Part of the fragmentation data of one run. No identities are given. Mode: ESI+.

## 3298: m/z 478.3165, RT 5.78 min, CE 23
60.9980; 79 / 68.9581; 100 / 78.0562; 94 / 203.1721; 92 / 269.9797; 78 / 270.7689; 80 / 454.6713; 82 / 466.0445; 87

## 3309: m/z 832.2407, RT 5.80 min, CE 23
128.1163; 8 / 184.0735; 20 / 210.7726; 7 / 219.7629; 7 / 219.8970; 7 / 221.0851; 11 / 239.0955; 15 / 281.0515; 14 /
295.1019; 7 / 299.0618; 26 / 355.0699; 100 / 415.0374; 18 / 429.0899; 15 / 503.1060; 11 / 527.6768; 6 / 601.0540; 7 /
726.1097; 7 / 746.5718; 7

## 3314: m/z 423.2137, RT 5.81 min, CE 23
51.9383; 3 / 55.0145; 2 / 96.0808; 3 / 423.2141; 100

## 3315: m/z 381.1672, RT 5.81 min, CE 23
191.1025; 2 / 266.2985; 2 / 306.0622; 2 / 379.0002; 3 / 381.1671; 100

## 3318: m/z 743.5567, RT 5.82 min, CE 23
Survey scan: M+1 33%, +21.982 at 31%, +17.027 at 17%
80.9477; 21 / 184.0735; 100 / 229.7937; 21 / 340.7650; 26 / 372.4166; 24 / 393.7614; 24 / 563.6586; 23 / 568.8138; 28

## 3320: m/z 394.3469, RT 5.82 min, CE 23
64.9310; 3 / 374.2793; 3 / 394.3473; 100

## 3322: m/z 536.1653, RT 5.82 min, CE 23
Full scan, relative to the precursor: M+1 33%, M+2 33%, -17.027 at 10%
92.0415; 37 / 100.1247; 37 / 131.0345; 30 / 181.8838; 32 / 281.0510; 32 / 293.7000; 33 / 299.0616; 100 / 393.9405; 31 /
415.0374; 78 / 503.1082; 43

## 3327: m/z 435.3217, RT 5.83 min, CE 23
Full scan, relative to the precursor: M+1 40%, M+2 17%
56.0818; 82 / 56.9251; 78 / 82.0099; 75 / 84.8850; 90 / 284.9293; 91 / 303.6806; 77 / 416.3445; 100

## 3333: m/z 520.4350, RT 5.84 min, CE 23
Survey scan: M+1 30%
176.8197; 6 / 325.2125; 8 / 355.1251; 7 / 402.8747; 8 / 441.1281; 7 / 457.7887; 8 / 520.4326; 100

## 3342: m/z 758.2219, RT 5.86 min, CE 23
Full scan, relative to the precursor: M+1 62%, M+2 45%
91.0575; 5 / 127.8900; 4 / 137.9019; 3 / 149.0452; 13 / 167.0558; 11 / 184.0733; 64 / 221.0850; 9 / 225.0431; 10 /
239.0953; 23 / 281.0510; 33 / 285.0103; 4 / 295.1042; 8 / 299.0616; 100 / 341.0171; 7 / 355.0698; 43 / 359.0287; 33 /
378.1450; 4 / 415.0368; 34 / 429.0884; 60 / 484.8418; 4 / 503.1082; 52 / 523.3192; 4 / 567.1774; 3 / 758.2225; 5

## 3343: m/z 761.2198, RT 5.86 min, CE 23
184.0733; 100 / 185.0771; 4 / 224.1883; 5 / 250.9102; 4 / 281.0518; 5 / 297.1013; 4 / 299.0615; 13 / 300.0633; 12 /
301.0596; 5 / 334.1754; 4 / 356.0698; 6 / 417.0349; 5 / 417.7892; 5 / 430.0876; 11 / 431.0862; 12 / 432.0874; 7 /
504.1079; 9 / 505.1068; 10 / 506.1043; 21 / 732.4621; 5 / 742.5356; 13 / 743.5436; 8 / 761.2215; 25

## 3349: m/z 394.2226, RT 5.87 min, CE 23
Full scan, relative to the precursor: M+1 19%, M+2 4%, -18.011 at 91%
57.7091; 86 / 67.6108; 100 / 77.6945; 99 / 118.4712; 81 / 131.2038; 86 / 172.5440; 96 / 216.4785; 92

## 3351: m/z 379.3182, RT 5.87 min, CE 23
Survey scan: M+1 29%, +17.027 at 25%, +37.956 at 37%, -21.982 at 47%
89.0597; 8 / 102.0682; 6 / 107.1475; 6 / 145.0490; 6 / 147.1399; 6 / 231.8333; 5 / 379.3190; 100

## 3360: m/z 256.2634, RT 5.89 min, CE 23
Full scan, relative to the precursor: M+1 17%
256.2633; 100

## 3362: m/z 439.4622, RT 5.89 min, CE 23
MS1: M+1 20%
52.9167; 99 / 107.1276; 100 / 179.0539; 96 / 257.9413; 98 / 381.6818; 92

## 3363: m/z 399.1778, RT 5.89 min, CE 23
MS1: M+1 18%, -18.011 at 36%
68.0758; 96 / 89.9483; 100 / 118.0093; 96 / 161.0196; 98

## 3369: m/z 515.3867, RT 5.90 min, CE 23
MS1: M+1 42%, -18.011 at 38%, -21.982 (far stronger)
71.9988; 5 / 104.1069; 53 / 184.0736; 38 / 237.1952; 5 / 497.3777; 17 / 515.3862; 100

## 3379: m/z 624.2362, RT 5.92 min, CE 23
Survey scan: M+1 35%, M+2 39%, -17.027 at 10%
69.4880; 90 / 70.8301; 87 / 78.1298; 79 / 82.7887; 90 / 92.6970; 95 / 116.8194; 93 / 150.5037; 83 / 184.0728; 90 /
188.2966; 81 / 241.4722; 94 / 369.1215; 82 / 419.0521; 100

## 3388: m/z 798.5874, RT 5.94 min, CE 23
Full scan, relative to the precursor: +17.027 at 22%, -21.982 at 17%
184.0732; 100 / 190.9155; 14 / 321.2226; 12 / 330.1742; 14 / 387.8408; 14 / 405.4170; 13 / 615.4961; 13 / 739.4870; 27

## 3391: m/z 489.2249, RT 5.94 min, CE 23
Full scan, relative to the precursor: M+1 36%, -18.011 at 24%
71.8841; 2 / 107.9765; 3 / 198.9561; 2 / 258.9916; 2 / 304.1568; 3 / 377.1873; 18 / 433.2497; 24 / 489.2252; 100

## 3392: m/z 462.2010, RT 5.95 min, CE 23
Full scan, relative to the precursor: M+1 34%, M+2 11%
52.9846; 75 / 53.0742; 67 / 59.8347; 71 / 63.2170; 77 / 64.7533; 70 / 65.1818; 73 / 83.0955; 69 / 104.6170; 94 /
185.4377; 97 / 204.6068; 100 / 225.7079; 74 / 234.3567; 83

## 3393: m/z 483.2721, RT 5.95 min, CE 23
52.0730; 65 / 82.9701; 68 / 89.0597; 83 / 104.0807; 57 / 165.0008; 74 / 377.4181; 76 / 391.2222; 65 / 467.3582; 100

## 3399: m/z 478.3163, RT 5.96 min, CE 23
50.9744; 83 / 61.9243; 94 / 74.8837; 92 / 126.0857; 100 / 224.1725; 90 / 265.9579; 93 / 321.7794; 92

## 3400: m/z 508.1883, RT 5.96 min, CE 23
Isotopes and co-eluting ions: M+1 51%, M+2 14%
221.8598; 41 / 237.0795; 100 / 247.0122; 43

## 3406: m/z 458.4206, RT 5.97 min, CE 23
59.0281; 9 / 88.9784; 9 / 90.9767; 15 / 105.1393; 8 / 147.0629; 9 / 237.0791; 100 / 239.0951; 10 / 286.0531; 9

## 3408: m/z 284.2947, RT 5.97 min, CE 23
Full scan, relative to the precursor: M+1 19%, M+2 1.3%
284.2946; 100

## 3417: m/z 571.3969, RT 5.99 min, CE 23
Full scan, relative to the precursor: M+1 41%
113.0710; 2 / 200.8596; 1 / 257.1841; 1 / 447.7923; 2 / 459.2740; 1 / 571.3965; 100

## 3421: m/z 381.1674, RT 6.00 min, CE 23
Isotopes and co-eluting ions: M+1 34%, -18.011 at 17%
69.9600; 2 / 310.6683; 2 / 381.1671; 100

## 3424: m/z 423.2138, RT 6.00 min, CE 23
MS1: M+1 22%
89.0598; 3 / 127.9856; 2 / 167.0332; 3 / 177.7835; 3 / 272.7650; 3 / 423.2137; 100

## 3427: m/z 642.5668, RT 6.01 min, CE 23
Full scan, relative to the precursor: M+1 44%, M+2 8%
102.1278; 92 / 184.0737; 100 / 287.1276; 32 / 339.9522; 32 / 444.2214; 37 / 508.0265; 35 / 585.3131; 38 / 585.7101; 34

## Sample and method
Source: Homo sapiens
Mass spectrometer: Thermo Orbitrap Exploris 240
Preparation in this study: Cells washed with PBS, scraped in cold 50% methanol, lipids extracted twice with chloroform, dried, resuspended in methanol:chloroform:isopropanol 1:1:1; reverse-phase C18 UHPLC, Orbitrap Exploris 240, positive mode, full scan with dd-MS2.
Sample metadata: treatment: mock infection; strain: HFF-hTERT fibroblasts; time: 72 hours post infection; material: cultured fibroblast cells; infection status: Uninfected
Data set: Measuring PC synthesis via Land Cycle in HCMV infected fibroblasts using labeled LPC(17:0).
